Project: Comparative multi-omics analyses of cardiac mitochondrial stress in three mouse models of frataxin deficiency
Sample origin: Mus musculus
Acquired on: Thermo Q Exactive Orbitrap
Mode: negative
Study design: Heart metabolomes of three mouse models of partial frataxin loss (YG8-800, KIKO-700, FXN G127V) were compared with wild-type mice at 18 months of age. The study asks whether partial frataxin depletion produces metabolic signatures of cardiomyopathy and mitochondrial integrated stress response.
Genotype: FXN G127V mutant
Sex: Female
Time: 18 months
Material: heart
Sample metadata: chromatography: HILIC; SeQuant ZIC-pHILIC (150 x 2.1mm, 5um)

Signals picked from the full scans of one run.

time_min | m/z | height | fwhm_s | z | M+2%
12.96 | 548.806 | 1.9e4 | 18 | - | -
12.96 | 130.060 | 1.8e4 | 31 | - | -
12.96 | 750.776 | 1.8e4 | 20 | - | -
12.96 | 250.003 | 1.8e4 | 9 | - | -
12.96 | 180.041 | 1.7e4 | 24 | - | -
12.98 | 198.918 | 9.1e4 | 41 | - | -
12.98 | 200.056 | 1.5e4 | 7 | - | -
12.98 | 199.097 | 1.4e4 | 14 | - | -
12.98 | 112.056 | 1.3e4 | 26 | - | -
13.00 | 150.001 | 4.0e4 | 30 | - | -
13.00 | 314.019 | 2.5e4 | 14 | - | -
13.00 | 177.048 | 2.4e4 | 16 | - | -
13.00 | 153.056 | 1.8e4 | 20 | - | -
13.00 | 112.012 | 1.7e4 | 26 | - | -
13.00 | 108.996 | 1.4e4 | 12 | - | -
13.00 | 193.035 | 1.3e4 | 17 | - | -
13.03 | 554.824 | 2.9e4 | 27 | - | -
13.03 | 450.828 | 2.4e4 | 17 | - | -
13.03 | 210.008 | 2.2e4 | 12 | - | -
13.03 | 118.005 | 2.1e4 | 60 | - | -
13.03 | 164.994 | 1.6e4 | 132 | - | -
13.05 | 425.081 | 7.1e4 | 13 | - | -
13.05 | 652.800 | 2.8e4 | 22 | - | -
13.05 | 404.053 | 2.1e4 | 35 | - | -
13.05 | 109.000 | 2.0e4 | 149 | - | -
13.05 | 232.902 | 1.3e4 | 9 | - | -
13.07 | 336.887 | 1.0e5 | 24 | - | -
13.07 | 434.864 | 1.0e5 | 30 | - | -
13.07 | 456.846 | 3.2e4 | 20 | - | -
13.07 | 330.870 | 2.9e4 | 25 | - | -
13.07 | 428.846 | 2.8e4 | 30 | - | -
13.07 | 342.557 | 2.7e4 | 10 | - | -
13.07 | 434.851 | 2.4e4 | 20 | - | -
13.07 | 523.057 | 1.8e4 | 10 | - | -
13.07 | 512.837 | 1.7e4 | 7 | - | -
13.07 | 238.910 | 1.3e4 | 7 | - | -
13.09 | 241.059 | 1.7e4 | 9 | - | -
13.09 | 181.947 | 1.6e4 | 16 | - | -
13.09 | 143.021 | 1.4e4 | 12 | - | -
13.11 | 111.028 | 2.6e4 | 34 | - | -
13.11 | 121.004 | 2.0e4 | 17 | - | -
13.11 | 119.039 | 1.8e4 | 95 | - | -
13.11 | 174.019 | 1.4e4 | 12 | - | -
13.13 | 180.030 | 4.0e4 | 296 | - | -
13.13 | 686.122 | 2.6e4 | 10 | - | -
13.13 | 201.136 | 2.2e4 | 21 | - | -
13.13 | 106.041 | 1.8e4 | 12 | - | -
13.13 | 127.076 | 1.6e4 | 17 | - | -
13.13 | 132.982 | 1.5e4 | 12 | - | -
13.13 | 145.026 | 1.3e4 | 13 | - | -
13.16 | 135.031 | 5.0e4 | 6 | - | -
13.16 | 372.932 | 4.3e4 | 12 | - | -
13.16 | 352.926 | 2.5e4 | 12 | - | -
13.16 | 130.014 | 2.2e4 | 294 | - | -
13.16 | 137.072 | 1.3e4 | 14 | - | -
13.18 | 350.950 | 6.1e4 | 13 | - | -
13.18 | 470.909 | 3.3e4 | 12 | - | -
13.18 | 290.981 | 2.9e4 | 12 | - | -
13.18 | 154.996 | 1.8e4 | 9 | - | -
13.18 | 128.072 | 1.7e4 | 30 | - | -
13.18 | 132.642 | 1.3e4 | 10 | - | -
13.20 | 141.019 | 5.3e4 | 12 | - | -
13.20 | 139.004 | 4.6e4 | 304 | - | -
13.20 | 238.976 | 3.6e4 | 12 | - | -
13.20 | 558.004 | 2.1e4 | 14 | - | -
13.20 | 115.007 | 1.8e4 | 19 | - | -
13.20 | 171.041 | 1.8e4 | 49 | - | -
13.20 | 195.041 | 1.7e4 | 70 | - | -
13.20 | 284.267 | 1.6e4 | 21 | - | -
13.22 | 289.018 | 7.5e4 | 13 | - | -
13.22 | 215.017 | 3.1e4 | 14 | - | -
13.22 | 145.041 | 2.8e4 | 65 | - | -
13.22 | 149.988 | 2.6e4 | 159 | - | -
13.22 | 133.226 | 2.6e4 | 14 | - | -
13.22 | 331.947 | 2.1e4 | 10 | - | -
13.22 | 144.038 | 2.0e4 | 141 | - | -
13.22 | 163.061 | 1.9e4 | 233 | - | -
13.22 | 114.030 | 1.9e4 | 118 | - | -
13.22 | 115.023 | 1.9e4 | 27 | - | -
13.22 | 144.045 | 1.8e4 | 282 | - | -
13.22 | 148.023 | 1.6e4 | 8 | - | -
13.22 | 237.098 | 1.6e4 | 10 | - | -
13.22 | 157.014 | 1.4e4 | 17 | - | -
13.24 | 133.003 | 4.6e4 | 16 | - | -
13.24 | 386.969 | 4.2e4 | 13 | - | -
13.24 | 115.000 | 3.1e4 | 6 | - | -
13.24 | 128.030 | 3.0e4 | 71 | - | -
13.24 | 350.938 | 2.4e4 | 6 | - | -
13.24 | 158.127 | 2.1e4 | 318 | - | -
13.24 | 217.992 | 1.4e4 | 10 | - | -
13.24 | 152.072 | 1.4e4 | 9 | - | -
13.24 | 137.043 | 1.4e4 | 23 | - | -
13.26 | 579.986 | 4.4e4 | 13 | - | -
13.26 | 274.955 | 3.7e4 | 14 | - | -
13.26 | 132.805 | 3.1e4 | 14 | - | -
13.26 | 615.085 | 2.6e4 | 19 | - | -
13.26 | 204.030 | 2.4e4 | 311 | - | -
13.26 | 677.963 | 2.3e4 | 8 | - | -
13.26 | 161.006 | 1.9e4 | 13 | - | -
13.26 | 196.025 | 1.6e4 | 9 | - | -
13.26 | 138.039 | 1.5e4 | 14 | - | -
13.28 | 460.028 | 1.2e5 | 14 | - | -
13.28 | 326.110 | 9.8e4 | 305 | - | -
13.28 | 168.991 | 8.1e4 | 21 | - | -
13.28 | 482.009 | 4.7e4 | 12 | - | -
13.28 | 535.037 | 2.5e4 | 13 | - | -
13.28 | 115.008 | 2.4e4 | 10 | - | -
13.28 | 119.025 | 2.1e4 | 75 | - | -
13.28 | 181.051 | 2.1e4 | 31 | - | -
13.28 | 415.026 | 1.9e4 | 6 | - | -
13.28 | 169.025 | 1.8e4 | 256 | - | -
13.28 | 197.057 | 1.8e4 | 89 | - | -
13.28 | 215.005 | 1.8e4 | 12 | - | -
13.31 | 384.033 | 3.5e4 | 16 | - | -
13.31 | 121.041 | 2.9e4 | 289 | - | -
13.31 | 125.900 | 2.1e4 | 58 | - | -
13.33 | 349.022 | 2.8e4 | 18 | - | -
13.33 | 128.031 | 2.6e4 | 32 | - | -
13.33 | 149.989 | 2.1e4 | 32 | - | -
13.33 | 121.004 | 1.7e4 | 95 | - | -
13.33 | 183.066 | 1.3e4 | 17 | - | -
13.35 | 393.044 | 6.0e4 | 13 | - | -
13.35 | 622.080 | 4.5e4 | 9 | - | -
13.35 | 232.939 | 3.1e4 | 19 | - | -
13.35 | 169.050 | 2.6e4 | 310 | - | -
13.35 | 327.114 | 1.8e4 | 14 | - | -
13.35 | 180.041 | 1.5e4 | 17 | - | -
13.35 | 163.999 | 1.5e4 | 9 | - | -
13.37 | 498.941 | 2.9e4 | 18 | - | -
13.37 | 114.999 | 2.1e4 | 22 | - | -
13.37 | 587.029 | 2.0e4 | 12 | - | -
13.37 | 596.918 | 2.0e4 | 21 | - | -
13.37 | 185.045 | 1.8e4 | 21 | - | -
13.37 | 212.980 | 1.7e4 | 17 | - | -
13.37 | 110.001 | 1.6e4 | 17 | - | -
13.37 | 303.012 | 1.5e4 | 12 | - | -
13.37 | 106.041 | 1.4e4 | 13 | - | -
13.37 | 136.991 | 1.2e4 | 13 | - | -
13.39 | 358.948 | 4.8e4 | 13 | - | -
13.39 | 536.069 | 3.9e4 | 13 | - | -
13.39 | 685.005 | 2.1e4 | 16 | - | -
13.39 | 639.011 | 2.0e4 | 13 | - | -
13.39 | 200.056 | 1.5e4 | 17 | - | -
13.39 | 197.045 | 1.4e4 | 32 | - | -
13.39 | 166.062 | 1.4e4 | 14 | - | -
13.42 | 182.997 | 6.6e4 | 13 | - | -
13.42 | 454.977 | 4.2e4 | 17 | - | -
13.42 | 236.988 | 1.9e4 | 14 | - | -
13.42 | 185.057 | 1.7e4 | 50 | - | -
13.42 | 134.943 | 1.5e4 | 12 | - | -
13.44 | 378.981 | 1.0e5 | 18 | - | -
13.44 | 341.025 | 6.2e4 | 16 | - | -
13.44 | 574.936 | 3.2e4 | 20 | - | -
13.44 | 349.054 | 2.1e4 | 15 | - | -
13.44 | 199.001 | 1.9e4 | 14 | - | -
13.44 | 205.025 | 1.8e4 | 16 | - | -
13.44 | 281.004 | 1.7e4 | 12 | - | -
13.44 | 131.054 | 1.7e4 | 133 | - | -
13.44 | 117.015 | 1.7e4 | 15 | - | -
13.44 | 98.036 | 1.5e4 | 40 | - | -
13.44 | 80.975 | 1.3e4 | 14 | - | -
13.44 | 205.072 | 1.2e4 | 22 | - | -
13.44 | 203.046 | 1.1e4 | 17 | - | -
13.46 | 476.958 | 7.9e4 | 22 | - | -
13.46 | 541.034 | 2.2e4 | 10 | - | -
13.46 | 201.113 | 1.9e4 | 268 | - | -
13.46 | 130.060 | 1.8e4 | 41 | - | -
13.46 | 416.965 | 1.7e4 | 9 | - | -
13.46 | 97.041 | 1.2e4 | 23 | - | -
13.46 | 127.076 | 1.2e4 | 37 | - | -
13.48 | 357.070 | 4.2e4 | 17 | - | -
13.48 | 296.008 | 2.5e4 | 19 | - | -
13.48 | 119.031 | 1.5e4 | 63 | - | -
13.48 | 334.880 | 1.5e4 | 12 | - | -
13.48 | 300.039 | 1.4e4 | 11 | - | -
13.48 | 128.072 | 1.3e4 | 11 | - | -
13.50 | 165.019 | 1.2e5 | 20 | - | -
13.50 | 467.044 | 1.9e4 | 12 | - | -
13.50 | 330.870 | 1.4e4 | 15 | - | -
13.50 | 96.960 | 1.2e4 | 7 | - | -
13.53 | 254.913 | 6.2e4 | 17 | - | -
13.53 | 274.872 | 2.9e4 | 16 | - | -
13.53 | 72.009 | 2.0e4 | 295 | - | -
13.53 | 367.020 | 1.8e4 | 8 | - | -
13.53 | 241.217 | 1.4e4 | 65 | - | -
13.55 | 298.931 | 5.3e4 | 60 | - | -
13.55 | 254.959 | 5.0e4 | 74 | - | -
13.55 | 742.068 | 2.8e4 | 13 | - | -
13.55 | 275.088 | 2.4e4 | 12 | - | -
13.55 | 456.847 | 1.9e4 | 20 | - | -
13.57 | 402.995 | 2.2e4 | 20 | - | -
13.57 | 314.019 | 2.0e4 | 32 | - | -
13.57 | 159.965 | 1.5e4 | 28 | - | -
13.59 | 150.001 | 3.1e4 | 16 | - | -
13.59 | 195.906 | 1.4e4 | 15 | - | -
13.61 | 238.910 | 1.9e4 | 21 | - | -
13.61 | 423.022 | 1.8e4 | 7 | - | -
13.61 | 112.012 | 1.5e4 | 48 | - | -
13.61 | 135.035 | 1.4e4 | 11 | - | -
13.61 | 410.880 | 1.4e4 | 5 | - | -
13.61 | 564.063 | 1.2e4 | 12 | - | -
13.64 | 306.940 | 3.2e4 | 19 | - | -
13.64 | 228.996 | 3.0e4 | 15 | - | -
13.64 | 260.964 | 2.1e4 | 53 | - | -
13.64 | 326.973 | 1.9e4 | 20 | - | -
13.64 | 209.019 | 1.8e4 | 15 | - | -
13.64 | 110.001 | 1.5e4 | 9 | - | -
13.64 | 164.957 | 1.4e4 | 12 | - | -
13.64 | 205.025 | 1.3e4 | 22 | - | -
13.66 | 175.036 | 4.3e4 | 15 | - | -
13.66 | 238.981 | 3.2e4 | 70 | - | -
13.66 | 181.947 | 2.3e4 | 65 | - | -
13.66 | 216.088 | 1.9e4 | 286 | - | -
13.66 | 272.883 | 1.6e4 | 11 | - | -
13.66 | 118.030 | 1.2e4 | 8 | - | -
13.68 | 308.057 | 1.8e4 | 53 | - | -
13.68 | 314.896 | 1.3e4 | 16 | - | -
13.68 | 89.047 | 1.2e4 | 11 | - | -
13.70 | 288.084 | 3.2e4 | 17 | - | -
13.70 | 261.073 | 2.6e4 | 13 | - | -
13.70 | 119.039 | 1.8e4 | 114 | - | -
13.70 | 136.015 | 1.5e4 | 51 | - | -
13.70 | 96.973 | 1.3e4 | 24 | - | -
13.72 | 181.009 | 1.6e4 | 12 | - | -
13.72 | 186.041 | 1.5e4 | 14 | - | -
13.72 | 122.036 | 1.4e4 | 14 | - | -
13.75 | 150.001 | 3.3e4 | 9 | - | -
13.75 | 182.997 | 1.5e4 | 16 | - | -
13.75 | 284.267 | 1.3e4 | 9 | - | -
13.77 | 243.062 | 2.4e4 | 21 | - | -
13.77 | 247.166 | 1.6e4 | 17 | - | -
13.77 | 108.997 | 1.4e4 | 35 | - | -
13.77 | 136.991 | 1.2e4 | 16 | - | -
13.79 | 338.066 | 8.9e4 | 22 | - | -
13.79 | 272.000 | 1.7e4 | 12 | - | -
13.79 | 172.025 | 1.2e4 | 18 | - | -
13.81 | 709.121 | 8.7e4 | 16 | 1 | -
13.81 | 247.057 | 3.5e4 | 13 | - | -
13.81 | 282.029 | 3.3e4 | 13 | - | -
13.81 | 286.033 | 3.2e4 | 20 | - | -
13.81 | 263.475 | 1.5e4 | 37 | - | -
13.81 | 747.069 | 1.3e4 | 10 | - | -
13.81 | 154.034 | 1.2e4 | 18 | - | -
13.83 | 306.067 | 8.8e4 | 10 | 2 | -
13.83 | 731.104 | 8.3e4 | 14 | 1 | -
13.83 | 829.079 | 3.0e4 | 14 | - | -
13.83 | 851.061 | 2.1e4 | 14 | - | -
13.83 | 152.002 | 1.8e4 | 19 | - | -
13.83 | 649.092 | 1.8e4 | 10 | - | -
13.83 | 200.056 | 1.5e4 | 36 | - | -
13.83 | 229.046 | 1.5e4 | 7 | - | -
13.86 | 655.109 | 3.7e4 | 16 | - | -
13.86 | 753.085 | 3.5e4 | 16 | - | -
13.86 | 150.001 | 3.1e4 | 7 | - | -
13.86 | 775.066 | 1.7e4 | 8 | - | -
13.86 | 109.008 | 1.4e4 | 16 | - | -
13.88 | 190.036 | 4.7e4 | 15 | - | -
13.88 | 157.025 | 1.7e4 | 285 | - | -
13.88 | 185.045 | 1.7e4 | 86 | - | -
13.88 | 192.103 | 1.4e4 | 26 | - | -
13.88 | 213.026 | 1.3e4 | 33 | - | -
13.90 | 98.967 | 3.9e4 | 99 | - | -
13.90 | 168.005 | 1.9e4 | 55 | - | -
13.90 | 177.055 | 1.4e4 | 31 | - | -
13.90 | 197.045 | 1.3e4 | 49 | - | -
13.90 | 144.992 | 1.3e4 | 24 | - | -
13.92 | 195.992 | 6.9e4 | 20 | - | -
13.92 | 505.988 | 4.8e4 | 56 | - | -
13.92 | 206.046 | 1.6e4 | 224 | - | -
13.92 | 109.008 | 1.4e4 | 7 | - | -
13.92 | 193.050 | 1.2e4 | 29 | - | -
13.94 | 83.014 | 1.4e4 | 24 | - | -
13.99 | 184.985 | 6.7e4 | 24 | - | -
13.99 | 165.040 | 5.6e4 | 29 | - | -
13.99 | 238.910 | 1.8e4 | 16 | - | -
13.99 | 181.014 | 1.4e4 | 31 | - | -
13.99 | 138.067 | 1.2e4 | 9 | - | -
14.01 | 209.030 | 1.0e5 | 29 | - | -
14.01 | 118.998 | 3.8e4 | 21 | - | -
14.01 | 196.025 | 1.2e4 | 15 | - | -
14.03 | 236.023 | 5.3e4 | 13 | - | -
14.03 | 154.975 | 4.2e4 | 17 | - | -
14.03 | 276.940 | 2.0e4 | 57 | - | -
14.03 | 193.062 | 1.3e4 | 11 | - | -
14.03 | 336.962 | 1.2e4 | 26 | - | -
14.06 | 100.012 | 1.4e4 | 29 | - | -
14.06 | 109.008 | 1.3e4 | 26 | - | -
14.08 | 313.004 | 2.6e4 | 27 | - | -
14.08 | 149.989 | 2.2e4 | 84 | - | -
14.08 | 231.006 | 1.5e4 | 34 | - | -
14.08 | 410.880 | 1.3e4 | 21 | - | -
14.08 | 145.025 | 1.2e4 | 7 | - | -
14.08 | 235.046 | 1.2e4 | 36 | - | -
14.10 | 303.083 | 5.5e4 | 15 | - | -
14.10 | 154.928 | 4.2e4 | 63 | - | -
14.10 | 128.030 | 2.2e4 | 222 | - | -
14.10 | 128.031 | 2.2e4 | 23 | - | -
14.10 | 233.030 | 2.2e4 | 286 | - | -
14.10 | 148.023 | 1.6e4 | 16 | - | -
14.10 | 143.021 | 1.6e4 | 70 | - | -
14.10 | 149.009 | 1.4e4 | 13 | - | -
14.10 | 275.088 | 1.3e4 | 8 | - | -
14.10 | 434.851 | 1.3e4 | 27 | - | -
14.10 | 199.097 | 1.2e4 | 63 | - | -
14.12 | 260.976 | 8.2e4 | 61 | - | -
14.12 | 588.075 | 1.7e4 | 15 | - | -
14.12 | 709.032 | 1.7e4 | 12 | - | -
14.12 | 274.872 | 1.6e4 | 23 | - | -
14.12 | 358.942 | 1.5e4 | 28 | - | -
14.12 | 170.082 | 1.3e4 | 42 | - | -
14.12 | 401.060 | 1.3e4 | 5 | - | -
14.14 | 191.010 | 1.4e4 | 53 | - | -
14.17 | 332.532 | 8.2e4 | 16 | 2 | -
14.17 | 170.997 | 2.3e4 | 93 | - | -
14.17 | 172.958 | 1.6e4 | 30 | - | -
14.17 | 166.062 | 1.3e4 | 40 | - | -
14.17 | 110.001 | 1.3e4 | 20 | - | -
14.17 | 99.028 | 1.3e4 | 16 | - | -
14.17 | 80.975 | 1.3e4 | 12 | - | -
14.17 | 236.948 | 1.2e4 | 16 | - | -
14.19 | 687.050 | 5.7e4 | 16 | 1 | -
14.19 | 177.032 | 3.1e4 | 216 | - | -
14.19 | 667.068 | 1.8e4 | 9 | - | -
14.19 | 175.040 | 1.5e4 | 7 | - | -
14.19 | 785.026 | 1.5e4 | 12 | - | -
14.19 | 807.007 | 1.3e4 | 11 | - | -
14.19 | 132.057 | 1.3e4 | 13 | - | -
14.21 | 98.036 | 1.2e4 | 13 | - | -
14.23 | 195.906 | 3.3e4 | 35 | - | -
14.26 | 189.124 | 4.6e4 | 20 | - | -
14.26 | 261.073 | 3.3e4 | 16 | - | -
14.28 | 387.045 | 3.9e4 | 14 | - | -
14.28 | 311.050 | 2.6e4 | 15 | - | -
14.28 | 156.925 | 1.6e4 | 59 | - | -
14.28 | 143.991 | 1.3e4 | 27 | - | -
14.30 | 388.993 | 1.6e4 | 14 | - | -
14.30 | 164.957 | 1.5e4 | 28 | - | -
14.30 | 118.969 | 1.5e4 | 60 | - | -
14.32 | 272.883 | 2.8e4 | 31 | - | -
14.32 | 135.895 | 2.1e4 | 70 | - | -
14.32 | 409.027 | 1.6e4 | 9 | - | -
14.32 | 243.062 | 1.4e4 | 32 | - | -
14.35 | 282.957 | 3.5e4 | 57 | - | -
14.35 | 229.046 | 2.3e4 | 14 | - | -
14.35 | 150.042 | 2.2e4 | 122 | - | -
14.35 | 272.061 | 1.7e4 | 14 | - | -
14.35 | 192.958 | 1.6e4 | 36 | - | -
14.35 | 328.925 | 1.4e4 | 18 | - | -
14.35 | 305.023 | 1.4e4 | 9 | - | -
14.37 | 247.057 | 7.3e4 | 14 | - | -
14.37 | 395.088 | 2.4e4 | 15 | - | -
14.37 | 163.999 | 1.4e4 | 19 | - | -
14.39 | 128.031 | 1.9e4 | 16 | - | -
14.39 | 186.965 | 1.8e4 | 12 | - | -
14.39 | 183.041 | 1.3e4 | 46 | - | -
14.39 | 138.039 | 1.2e4 | 44 | - | -
14.39 | 187.010 | 1.2e4 | 36 | - | -
14.41 | 205.035 | 1.2e5 | 27 | - | -
14.41 | 388.008 | 2.6e4 | 13 | - | -
14.41 | 210.972 | 2.3e4 | 15 | - | -
14.41 | 274.872 | 1.9e4 | 7 | - | -
14.41 | 351.057 | 1.8e4 | 8 | - | -
14.41 | 367.030 | 1.5e4 | 13 | - | -
14.44 | 173.009 | 1.4e4 | 16 | - | -
14.44 | 168.041 | 1.2e4 | 20 | - | -
14.46 | 371.538 | 8.2e4 | 16 | 2 | -
14.46 | 182.509 | 5.8e4 | 16 | - | -
14.46 | 168.981 | 4.0e4 | 24 | - | -
14.46 | 314.896 | 3.3e4 | 23 | - | -
14.46 | 336.878 | 2.9e4 | 26 | - | -
14.46 | 535.585 | 1.7e4 | 28 | - | -
14.46 | 208.937 | 1.7e4 | 8 | - | -
14.48 | 166.975 | 3.8e4 | 15 | - | -
14.48 | 744.083 | 3.2e4 | 16 | - | -
14.48 | 171.041 | 1.4e4 | 44 | - | -
14.48 | 304.982 | 1.4e4 | 9 | - | -
14.50 | 216.919 | 1.2e5 | 21 | - | -
14.50 | 264.942 | 6.1e4 | 11 | - | -
14.50 | 336.868 | 4.0e4 | 17 | - | -
14.50 | 238.901 | 3.9e4 | 21 | - | -
14.50 | 238.892 | 3.4e4 | 15 | - | -
14.50 | 288.987 | 3.3e4 | 13 | - | -
14.50 | 314.886 | 2.2e4 | 16 | - | -
14.50 | 463.993 | 2.1e4 | 11 | - | -
14.50 | 154.919 | 1.9e4 | 19 | - | -
14.50 | 178.950 | 1.7e4 | 13 | - | -
14.50 | 292.905 | 1.6e4 | 15 | - | -
14.50 | 144.981 | 1.5e4 | 75 | - | -
14.50 | 276.931 | 1.4e4 | 11 | - | -
14.53 | 196.885 | 8.9e4 | 15 | - | -
14.53 | 167.504 | 7.0e4 | 16 | - | -
14.53 | 97.959 | 2.6e4 | 12 | - | -
14.55 | 196.932 | 5.4e4 | 12 | - | -
14.55 | 195.927 | 4.9e4 | 12 | - | -
14.55 | 455.964 | 4.4e4 | 15 | - | -
14.55 | 336.858 | 3.4e4 | 12 | - | -
14.55 | 176.917 | 2.5e4 | 9 | - | -
14.55 | 272.914 | 2.4e4 | 13 | - | -
14.55 | 320.977 | 1.6e4 | 7 | - | -
14.55 | 108.997 | 1.3e4 | 19 | - | -
